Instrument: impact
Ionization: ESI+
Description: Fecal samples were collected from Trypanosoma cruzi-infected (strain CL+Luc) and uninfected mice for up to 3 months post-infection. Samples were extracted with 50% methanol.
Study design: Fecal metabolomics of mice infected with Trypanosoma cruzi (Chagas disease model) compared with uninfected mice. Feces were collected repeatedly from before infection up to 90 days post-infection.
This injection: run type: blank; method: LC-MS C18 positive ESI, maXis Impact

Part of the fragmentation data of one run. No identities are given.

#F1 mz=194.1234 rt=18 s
107.0532 0.777 / 108.0555 0.084 / 133.0694 0.044 / 135.0482 1.000 / 136.0522 0.053 / 194.1228 0.120

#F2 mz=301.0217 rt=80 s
107.0666 0.076 / 108.0715 0.214 / 170.0773 0.042 / 185.0853 0.375 / 186.0932 1.000 / 187.0984 0.068 / 204.0368 0.085 / 206.0337 0.076 / 219.0452 0.046 / 221.0622 0.553 / 222.0645 0.051 / 223.0617 0.108

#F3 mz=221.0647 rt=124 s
107.0648 0.252 / 108.0728 0.713 / 109.0749 0.036 / 113.9700 0.023 / 158.0754 0.026 / 159.0837 0.080 / 160.0878 0.023 / 169.0658 0.070 / 170.0732 0.076 / 185.0858 0.658 / 186.0941 1.000 / 187.0959 0.068 / 221.0629 0.237

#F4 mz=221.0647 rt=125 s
79.0365 0.016 / 80.0554 0.030 / 107.0649 0.284 / 108.0724 0.688 / 109.0760 0.037 / 133.0697 0.016 / 144.0736 0.016 / 146.0755 0.020 / 158.0743 0.018 / 159.0843 0.061 / 160.0898 0.021 / 168.0611 0.037 / 169.0680 0.044 / 170.0753 0.092 / 171.0748 0.014 / 185.0863 0.833 / 186.0937 1.000 / 187.0972 0.075 / 221.0622 0.209

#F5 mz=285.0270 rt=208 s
65.0438 0.023 / 80.0539 0.015 / 92.0545 0.658 / 93.0579 0.036 / 108.0489 0.969 / 109.0515 0.054 / 110.0637 0.102 / 120.0602 0.050 / 130.0208 0.120 / 132.0173 0.038 / 156.0153 1.000 / 157.0186 0.042 / 158.0115 0.028 / 184.0773 0.015 / 219.0470 0.011

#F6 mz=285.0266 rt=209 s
65.0444 0.031 / 80.0552 0.020 / 92.0545 0.686 / 93.0577 0.030 / 108.0490 1.000 / 109.0524 0.048 / 110.0649 0.090 / 120.0604 0.053 / 130.0206 0.102 / 132.0193 0.024 / 156.0155 0.857 / 157.0190 0.047 / 158.0119 0.028 / 219.0480 0.015

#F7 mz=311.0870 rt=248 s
92.0541 0.212 / 108.0491 0.316 / 110.0650 0.026 / 120.0606 0.013 / 121.0331 0.014 / 125.0622 0.014 / 126.0698 0.019 / 127.0561 0.029 / 139.0405 0.012 / 141.0568 0.026 / 154.0656 0.107 / 155.0732 0.071 / 156.0159 0.464 / 156.0811 1.000 / 157.0182 0.016 / 157.0829 0.053 / 158.0122 0.017 / 173.0629 0.056 / 218.0266 0.079 / 230.0849 0.049 / 236.0368 0.019 / 245.1067 0.111 / 246.1119 0.015 / 311.0844 0.254

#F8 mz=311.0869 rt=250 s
92.0543 0.215 / 93.0592 0.018 / 108.0488 0.371 / 109.0515 0.020 / 110.0644 0.028 / 120.0592 0.015 / 124.0549 0.010 / 125.0623 0.029 / 126.0706 0.015 / 127.0546 0.036 / 141.0573 0.042 / 154.0651 0.113 / 155.0727 0.084 / 156.0154 0.401 / 156.0807 1.000 / 157.0184 0.022 / 157.0838 0.058 / 158.0114 0.018 / 173.0620 0.075 / 218.0267 0.074 / 230.0831 0.042 / 236.0359 0.011 / 245.1065 0.119 / 246.1082 0.011 / 311.0836 0.175

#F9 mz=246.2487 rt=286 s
70.0707 0.059 / 88.0800 0.103 / 102.0962 0.046 / 106.0885 0.051 / 131.0038 0.033 / 165.0098 0.036 / 228.2354 0.222 / 246.2457 1.000

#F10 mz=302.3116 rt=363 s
88.0777 0.431 / 102.0952 0.232 / 106.0930 0.355 / 131.0065 0.276 / 240.2696 0.235 / 284.2945 1.000 / 285.3041 0.340

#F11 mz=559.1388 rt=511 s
223.0665 0.124 / 224.0679 0.058 / 225.0504 0.075 / 226.0465 0.036 / 227.0434 0.038 / 285.0093 0.041 / 286.0097 0.031 / 287.0105 0.087 / 298.0885 0.023 / 299.0678 0.065 / 300.0636 0.080 / 301.0625 0.120 / 355.0740 0.057 / 356.0766 0.075 / 357.0699 0.125 / 358.0727 0.064 / 359.0687 0.025 / 373.1028 0.032 / 559.1326 1.000

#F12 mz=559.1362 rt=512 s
224.0664 0.063 / 225.0522 0.070 / 227.0460 0.042 / 285.0096 0.055 / 286.0149 0.058 / 287.0081 0.072 / 299.0638 0.084 / 301.0612 0.064 / 356.0750 0.047 / 357.0723 0.089 / 559.1321 1.000

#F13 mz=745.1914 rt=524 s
99.0888 0.041 / 115.0806 0.056 / 233.1731 0.059 / 380.2439 0.050 / 409.2693 0.044 / 409.7726 0.053 / 438.2894 0.045 / 467.3038 0.076 / 525.3613 0.053 / 564.3752 0.047 / 583.3972 0.054 / 621.4219 0.051 / 745.1804 1.000

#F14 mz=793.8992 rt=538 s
117.0955 0.458 / 175.1366 1.000 / 331.2083 0.276 / 447.2852 0.317 / 505.3288 0.340 / 511.3333 0.401 / 511.8345 0.282 / 525.3657 0.295 / 540.3625 0.282

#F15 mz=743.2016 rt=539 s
99.0838 0.575 / 117.0944 0.955 / 157.1269 0.627 / 215.1500 0.664 / 351.2363 0.687 / 438.7855 0.739 / 447.3004 0.880 / 467.3136 1.000 / 467.8113 0.567 / 496.3478 0.702 / 505.3347 0.597 / 525.3577 0.903 / 554.3669 0.642 / 583.4007 0.589 / 679.4814 0.620 / 737.4990 0.724 / 739.9884 0.597 / 741.2548 0.582

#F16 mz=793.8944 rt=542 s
108.0882 0.664 / 117.0918 0.757 / 157.1278 0.379 / 166.1313 0.552 / 175.1363 1.000 / 215.1536 0.430 / 505.3458 0.379

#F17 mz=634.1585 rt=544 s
73.0509 0.036 / 223.0666 0.065 / 224.0679 0.075 / 225.0640 0.064 / 226.0483 0.050 / 227.0490 0.032 / 228.0440 0.028 / 281.0600 0.021 / 285.0110 0.037 / 286.0119 0.030 / 287.0110 0.063 / 299.0648 0.048 / 300.0623 0.049 / 301.0610 0.066 / 302.0620 0.040 / 355.0755 0.042 / 356.0723 0.119 / 357.0724 0.126 / 358.0731 0.105 / 359.0686 0.082 / 360.0283 0.038 / 361.0294 0.034 / 372.1084 0.023 / 373.0974 0.022 / 374.0963 0.020 / 375.0814 0.032 / 432.0931 0.021 / 634.1512 1.000

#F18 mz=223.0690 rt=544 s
132.9639 0.147 / 169.0396 0.137 / 191.0041 0.504 / 192.0042 0.082 / 194.9970 0.108 / 196.9768 0.129 / 207.0354 0.399 / 209.0146 1.000 / 210.0129 0.107 / 211.0104 0.109

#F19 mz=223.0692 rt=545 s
133.9621 0.139 / 155.9773 0.168 / 191.0049 0.283 / 207.0373 0.383 / 209.0165 1.000 / 210.0198 0.179

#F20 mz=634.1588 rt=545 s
108.0913 0.043 / 117.0956 0.036 / 223.0663 0.078 / 224.0670 0.088 / 225.0485 0.048 / 226.0604 0.034 / 286.0133 0.052 / 287.0104 0.047 / 300.0662 0.098 / 301.0630 0.070 / 355.0780 0.071 / 356.0730 0.187 / 357.0712 0.172 / 358.0684 0.102 / 359.0667 0.064 / 360.0325 0.051 / 361.0329 0.040 / 431.0797 0.033 / 634.1539 1.000

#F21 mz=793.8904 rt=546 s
87.0510 0.033 / 99.0849 0.029 / 117.0951 0.061 / 166.1319 0.032 / 175.1358 0.030 / 389.2496 0.031 / 409.2693 0.056 / 429.2811 0.028 / 467.3301 0.029 / 482.3196 0.028 / 569.3795 0.031 / 621.4095 0.033 / 737.4963 0.028 / 744.8467 0.033 / 745.1564 0.030 / 767.5184 0.029 / 791.5868 0.040 / 793.8790 1.000

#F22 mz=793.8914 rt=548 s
99.0854 0.048 / 108.0909 0.058 / 115.0813 0.045 / 117.0935 0.048 / 157.1259 0.034 / 179.1201 0.038 / 233.1791 0.050 / 409.2747 0.042 / 438.2917 0.029 / 793.8820 1.000

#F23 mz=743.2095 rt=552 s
99.0898 0.667 / 117.0976 0.674 / 175.1354 0.583 / 233.1794 0.659 / 438.3020 0.667 / 467.3246 0.750 / 496.3310 1.000 / 505.3116 0.742 / 621.4101 0.621 / 737.4940 0.962 / 740.0062 0.614 / 740.2618 0.667 / 740.4941 0.856 / 740.7576 0.682

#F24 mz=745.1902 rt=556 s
81.0375 0.023 / 117.0946 0.079 / 157.1049 0.031 / 157.1264 0.032 / 175.1367 0.069 / 186.1115 0.021 / 389.2516 0.024 / 409.2796 0.043 / 409.7675 0.024 / 438.2799 0.038 / 447.2926 0.041 / 467.3100 0.035 / 496.3374 0.031 / 505.3374 0.029 / 524.3534 0.027 / 525.3491 0.036 / 583.3933 0.032 / 679.4757 0.031 / 707.2207 0.023 / 707.4717 0.021 / 737.5013 0.025 / 743.5003 0.066 / 745.1808 1.000

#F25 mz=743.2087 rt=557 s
117.0942 1.000 / 157.1239 0.677 / 175.1337 0.826 / 409.2694 0.574 / 409.7713 0.639 / 438.2897 0.671 / 467.8142 0.497 / 554.3670 0.749 / 564.3787 0.807 / 670.4501 0.555 / 670.9572 0.522 / 737.5053 0.845 / 739.9929 0.703 / 740.2484 0.723 / 740.7523 0.555

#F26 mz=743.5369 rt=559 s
108.0904 0.305 / 115.0785 0.376 / 117.0956 0.771 / 157.1083 0.308 / 157.1242 0.341 / 175.1363 1.000 / 371.2465 0.287 / 380.2546 0.437 / 409.2727 0.330 / 438.2968 0.362 / 438.7861 0.290 / 447.2956 0.562 / 467.3058 0.513 / 496.3421 0.505 / 505.3295 0.283 / 621.4165 0.326 / 739.9738 0.305 / 740.2399 0.376 / 740.4980 0.638

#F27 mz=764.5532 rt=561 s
87.0494 0.636 / 99.0848 1.000 / 101.1007 0.330 / 108.0903 0.568 / 115.0809 0.703 / 117.0962 0.953 / 157.1105 0.390 / 166.1318 0.618 / 175.1381 0.953 / 177.1216 0.326 / 186.1275 0.504 / 196.1431 0.322 / 233.1783 0.551 / 371.2434 0.356 / 438.2958 0.419 / 447.2944 0.593 / 448.2978 0.373 / 491.3261 0.330 / 496.3575 0.369 / 505.3375 0.377 / 563.3727 0.339 / 665.4460 0.436 / 723.4824 0.347 / 737.5030 0.546 / 761.4948 0.432 / 762.4890 0.369

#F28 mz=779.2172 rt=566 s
87.0492 0.592 / 99.0864 0.646 / 108.0904 0.875 / 117.0943 0.684 / 137.1109 0.596 / 157.1255 0.934 / 166.1326 0.667 / 175.1364 0.955 / 233.1798 0.975 / 313.2015 0.704 / 371.2514 0.459 / 380.2482 0.983 / 389.2509 0.750 / 402.2640 0.421 / 433.2804 0.467 / 438.2884 0.558 / 447.2909 0.671 / 460.3019 0.692 / 496.3369 0.446 / 505.3310 0.475 / 518.3506 0.388 / 563.3767 0.767 / 583.3953 0.429 / 679.4604 1.000 / 693.9861 0.383 / 737.4976 0.454 / 776.7691 0.608 / 777.0145 0.975

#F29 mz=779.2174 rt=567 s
87.0486 0.467 / 108.0898 0.661 / 115.0786 0.467 / 117.0959 1.000 / 157.1259 0.676 / 175.1377 0.853 / 195.1552 0.296 / 233.1765 0.437 / 284.8156 0.398 / 380.2510 0.365 / 409.2672 0.392 / 431.2770 0.434 / 433.2740 0.437 / 438.2879 0.554 / 447.2940 0.365 / 460.2989 0.416 / 467.8195 0.302 / 489.3292 0.413 / 496.3316 0.410 / 505.3377 0.476 / 547.3571 0.344 / 554.8803 0.461 / 563.3802 0.326 / 679.4609 0.296 / 693.9851 0.287 / 737.4984 0.389 / 776.7858 0.527 / 777.0225 0.380

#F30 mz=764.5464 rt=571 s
99.0851 0.560 / 108.0891 0.678 / 115.0792 0.647 / 117.0949 1.000 / 137.1115 0.324 / 157.1242 0.339 / 166.1294 0.187 / 175.1373 0.816 / 186.1287 0.499 / 233.1780 0.722 / 313.2013 0.223 / 389.2529 0.323 / 409.2693 0.494 / 429.2847 0.192 / 438.7979 0.308 / 445.2833 0.260 / 447.2914 0.442 / 467.3081 0.294 / 496.8282 0.284 / 505.3393 0.403 / 525.3571 0.223 / 554.3774 0.200 / 563.3775 0.323 / 621.4099 0.352 / 679.4627 0.187 / 737.5046 0.323 / 745.1870 0.266 / 761.5730 0.195

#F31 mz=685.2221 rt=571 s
99.0847 0.092 / 117.0953 0.108 / 133.0908 0.086 / 175.1370 0.071 / 284.8186 0.138 / 446.7150 0.074 / 683.4467 0.072 / 685.2167 1.000

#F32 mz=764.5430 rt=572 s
87.0494 0.481 / 99.0853 0.513 / 108.0896 0.892 / 115.0777 0.294 / 117.0941 0.953 / 157.1278 0.433 / 166.1307 0.386 / 175.1365 1.000 / 186.1286 0.516 / 215.1489 0.347 / 233.1757 0.589 / 351.2281 0.281 / 371.2378 0.283 / 380.2497 0.275 / 389.2552 0.355 / 409.2644 0.351 / 438.2892 0.586 / 438.7864 0.269 / 447.3031 0.269 / 467.3171 0.359 / 496.3310 0.481 / 496.8378 0.292 / 505.3326 0.518 / 621.4230 0.657 / 679.4568 0.376 / 707.1699 0.306 / 737.4950 0.460 / 761.5699 0.473

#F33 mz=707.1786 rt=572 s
73.0521 0.173 / 184.0760 0.527 / 223.0677 0.781 / 224.0664 0.350 / 225.0482 0.360 / 226.0523 0.216 / 281.0539 0.127 / 285.0084 0.304 / 286.0055 0.121 / 287.0052 0.248 / 297.0889 0.127 / 299.0674 0.500 / 300.0661 0.447 / 301.0633 0.469 / 355.0727 1.000 / 356.0733 0.667 / 357.0700 0.948 / 358.0707 0.426 / 359.0271 0.608 / 360.0288 0.312 / 361.0329 0.357 / 371.1048 0.361 / 372.1050 0.148 / 373.1000 0.237 / 431.0898 0.285 / 432.0874 0.260 / 447.1123 0.186 / 705.4617 0.148

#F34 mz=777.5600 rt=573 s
87.0481 0.286 / 99.0851 0.404 / 108.0878 0.466 / 115.0783 0.310 / 117.0945 1.000 / 137.1134 0.348 / 157.1222 0.366 / 175.1360 0.563 / 233.1760 0.339 / 375.2352 0.301 / 409.2688 0.507 / 422.2797 0.286 / 431.2864 0.510 / 447.2943 0.413 / 460.3098 0.292 / 467.3105 0.445 / 489.3271 0.286 / 496.3294 0.439 / 496.8354 0.457 / 505.3319 0.428 / 525.3463 0.307 / 547.8687 0.310 / 563.3792 0.345 / 605.4148 0.298 / 621.4157 0.357 / 679.4634 0.384 / 737.4978 0.410 / 738.5236 0.333

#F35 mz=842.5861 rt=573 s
87.0483 0.037 / 99.0856 0.038 / 115.0788 0.029 / 117.0941 0.046 / 157.1250 0.030 / 175.1372 0.062 / 206.1425 0.019 / 233.1775 0.030 / 234.1800 0.022 / 284.8172 0.020 / 389.2536 0.050 / 410.2593 0.024 / 438.2847 0.024 / 467.3106 0.037 / 468.3057 0.019 / 525.3544 0.022 / 526.3455 0.035 / 563.3724 0.025 / 584.3838 0.021 / 613.9058 0.020 / 707.1678 0.038 / 795.5522 0.033 / 842.5800 1.000

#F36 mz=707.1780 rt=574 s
117.0950 0.040 / 167.0578 0.029 / 184.0766 0.100 / 223.0670 0.076 / 224.0734 0.038 / 225.0627 0.089 / 227.0437 0.031 / 285.0131 0.054 / 286.0162 0.051 / 287.0168 0.029 / 299.0662 0.150 / 300.0659 0.103 / 301.0639 0.117 / 302.0627 0.038 / 355.0725 0.189 / 356.0721 0.144 / 357.0690 0.232 / 358.0717 0.079 / 359.0288 0.086 / 360.0277 0.040 / 361.0287 0.090 / 371.1057 0.071 / 372.1007 0.053 / 373.0978 0.074 / 374.0953 0.041 / 431.0915 0.064 / 705.4683 0.029 / 707.1721 1.000

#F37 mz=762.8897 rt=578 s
87.0494 0.291 / 99.0845 0.344 / 108.0894 0.564 / 115.0805 0.280 / 117.0961 1.000 / 137.1102 0.328 / 157.1107 0.337 / 157.1265 0.323 / 175.1372 0.738 / 186.1281 0.520 / 195.1526 0.365 / 233.1790 0.353 / 389.2531 0.473 / 409.2694 0.305 / 438.2911 0.537 / 438.7888 0.298 / 447.2935 0.323 / 467.3129 0.647 / 496.3325 0.550 / 496.8326 0.330 / 505.3368 0.473 / 525.3489 0.296 / 525.8503 0.321 / 526.3572 0.317 / 563.3786 0.282 / 621.4150 0.337 / 679.4663 0.454 / 737.5044 0.582

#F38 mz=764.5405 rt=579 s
87.0493 0.308 / 99.0856 0.503 / 108.0899 0.661 / 115.0812 0.266 / 117.0944 1.000 / 137.1115 0.330 / 157.1271 0.372 / 175.1376 0.404 / 186.1285 0.266 / 233.1791 0.515 / 351.2269 0.260 / 371.2457 0.255 / 380.2486 0.469 / 389.2536 0.355 / 409.2664 0.350 / 438.2922 0.308 / 447.2889 0.301 / 467.3089 0.253 / 496.3340 0.407 / 496.8314 0.273 / 505.3420 0.298 / 525.3542 0.367 / 554.3770 0.261 / 554.8781 0.234 / 563.3740 0.238 / 583.3937 0.311 / 621.4211 0.273 / 679.4556 0.273

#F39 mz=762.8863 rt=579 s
99.0850 0.486 / 108.0890 0.461 / 115.0787 0.653 / 117.0957 0.891 / 137.1126 0.444 / 157.1277 0.481 / 175.1364 1.000 / 186.1280 0.504 / 195.1516 0.397 / 233.1744 0.322 / 380.2467 0.421 / 389.2511 0.626 / 409.2686 0.380 / 409.7784 0.345 / 429.2838 0.331 / 438.2899 0.584 / 447.2922 0.671 / 467.3147 0.397 / 496.3325 0.324 / 505.3363 0.490 / 525.3590 0.341 / 525.8528 0.382 / 563.3792 0.351 / 621.4203 0.374 / 679.4605 0.440 / 718.2334 0.320 / 737.5087 0.368 / 738.5082 0.326

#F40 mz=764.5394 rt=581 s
99.0829 0.014 / 108.0901 0.033 / 115.0790 0.031 / 117.0962 0.046 / 157.1273 0.018 / 175.1365 0.039 / 186.1270 0.020 / 233.1792 0.025 / 313.2032 0.017 / 371.2408 0.014 / 380.2469 0.013 / 389.2554 0.028 / 409.2686 0.030 / 438.2939 0.027 / 438.7946 0.015 / 447.2963 0.023 / 467.3078 0.039 / 496.3328 0.038 / 496.8354 0.017 / 505.3297 0.019 / 525.3528 0.019 / 554.3793 0.014 / 554.8719 0.015 / 563.3735 0.014 / 621.4186 0.019 / 679.4542 0.025 / 737.5075 0.021 / 764.5281 1.000

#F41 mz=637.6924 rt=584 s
175.1355 0.444 / 284.8173 1.000 / 285.8133 0.515 / 496.8290 0.567 / 497.3186 0.451 / 525.3588 0.456 / 526.3459 0.643 / 554.3734 0.462 / 635.4352 0.702

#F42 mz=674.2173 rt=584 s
99.0837 0.399 / 115.0772 1.000 / 117.0952 0.475 / 133.0886 0.535 / 137.1138 0.409 / 175.1386 0.556 / 176.1382 0.409 / 177.1255 0.414 / 284.8167 0.480 / 371.2372 0.424 / 380.2479 0.399 / 389.2499 0.495 / 409.2760 0.540 / 439.2772 0.409 / 482.3118 0.414 / 540.3583 0.475 / 551.3333 0.414 / 670.9499 0.465

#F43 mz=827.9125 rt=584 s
87.0476 0.028 / 99.0855 0.020 / 108.0907 0.037 / 115.0791 0.050 / 117.0954 0.070 / 137.1145 0.015 / 157.1264 0.033 / 175.1345 0.054 / 186.1266 0.025 / 215.1519 0.021 / 233.1812 0.031 / 273.1906 0.015 / 284.8131 0.018 / 389.2512 0.020 / 438.2872 0.018 / 446.2900 0.025 / 447.2903 0.024 / 475.8070 0.018 / 591.3917 0.022 / 679.4615 0.022 / 778.8575 0.022 / 779.2090 0.026 / 779.5366 0.040 / 811.5325 0.017 / 827.9014 1.000

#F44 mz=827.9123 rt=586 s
87.0481 0.026 / 99.0845 0.025 / 108.0903 0.016 / 117.0950 0.068 / 137.1118 0.018 / 157.1228 0.018 / 166.1328 0.022 / 175.1374 0.028 / 233.1752 0.025 / 284.8231 0.028 / 313.2013 0.021 / 380.2505 0.019 / 400.2636 0.020 / 438.2898 0.017 / 446.2981 0.023 / 447.2955 0.029 / 467.3174 0.017 / 505.3380 0.022 / 562.3560 0.017 / 563.3784 0.033 / 679.4515 0.019 / 737.4996 0.024 / 738.4998 0.016 / 779.2044 0.027 / 779.5250 0.017 / 795.5460 0.022 / 824.5489 0.018 / 827.9030 1.000

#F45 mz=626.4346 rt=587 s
108.0918 0.119 / 117.0947 0.105 / 137.1112 0.153 / 166.1316 0.118 / 184.8929 0.218 / 554.3749 0.170 / 622.0234 0.129 / 623.0328 1.000 / 624.0369 0.245 / 624.7541 0.353

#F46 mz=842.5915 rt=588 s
87.0497 0.031 / 89.0637 0.031 / 117.0958 0.026 / 157.1187 0.027 / 175.1393 0.044 / 284.8153 0.027 / 409.2706 0.044 / 438.2988 0.029 / 438.7863 0.030 / 467.3112 0.032 / 468.3004 0.043 / 496.3313 0.029 / 496.8261 0.030 / 525.3575 0.052 / 583.3903 0.029 / 613.4031 0.025 / 679.4567 0.026 / 764.1832 0.029 / 764.5347 0.028 / 764.8645 0.036 / 765.2001 0.034 / 828.2352 0.031 / 842.5811 1.000

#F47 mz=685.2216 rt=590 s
108.0918 0.029 / 115.0822 0.032 / 117.0941 0.070 / 157.1212 0.040 / 438.2954 0.055 / 447.2824 0.030 / 467.3128 0.040 / 496.3294 0.028 / 525.8473 0.034 / 576.3898 0.033 / 583.3938 0.035 / 605.4123 0.036 / 621.4156 0.028 / 634.4431 0.029 / 683.4454 0.058 / 685.2115 1.000

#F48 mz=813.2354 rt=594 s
99.0855 0.023 / 108.0885 0.029 / 115.0777 0.024 / 117.0952 0.032 / 137.1123 0.020 / 157.1248 0.026 / 166.1316 0.020 / 175.1364 0.047 / 186.1292 0.032 / 190.9042 0.020 / 233.1770 0.029 / 284.8127 0.027 / 380.2553 0.027 / 389.2565 0.026 / 438.2932 0.024 / 453.3003 0.019 / 482.3164 0.024 / 482.8226 0.018 / 511.3421 0.018 / 540.3652 0.026 / 554.8789 0.020 / 737.4969 0.046 / 764.1922 0.062 / 764.5247 0.063 / 764.8542 0.033 / 765.1967 0.020 / 811.5870 0.020 / 813.2280 1.000

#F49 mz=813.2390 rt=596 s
87.0493 0.027 / 99.0854 0.024 / 115.0790 0.022 / 117.0947 0.054 / 137.1106 0.020 / 175.1374 0.059 / 380.2445 0.027 / 389.2524 0.019 / 409.2595 0.021 / 431.2794 0.019 / 460.3111 0.020 / 511.3363 0.019 / 525.3490 0.018 / 540.8549 0.020 / 679.4654 0.017 / 714.4832 0.018 / 764.1875 0.063 / 764.5371 0.045 / 764.8647 0.079 / 793.5628 0.016 / 809.5549 0.017 / 811.5344 0.025 / 813.2272 1.000

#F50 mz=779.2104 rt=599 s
117.0950 0.053 / 197.1187 0.048 / 223.0667 0.151 / 281.0516 0.058 / 284.8163 0.049 / 285.0113 0.087 / 297.0835 0.049 / 299.0630 0.206 / 300.0622 0.082 / 355.0718 0.400 / 356.0747 0.169 / 357.0708 0.124 / 359.0312 0.182 / 360.0292 0.054 / 371.1053 0.105 / 372.1001 0.090 / 373.1043 0.043 / 409.2665 0.066 / 429.0910 0.112 / 430.0880 0.049 / 438.7995 0.044 / 496.3336 0.042 / 764.1835 0.067 / 764.5316 0.086 / 764.8604 0.054 / 776.1889 0.044 / 776.5164 0.049 / 779.2033 1.000

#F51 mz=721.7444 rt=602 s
190.9033 0.074 / 719.4929 0.080 / 721.7360 1.000
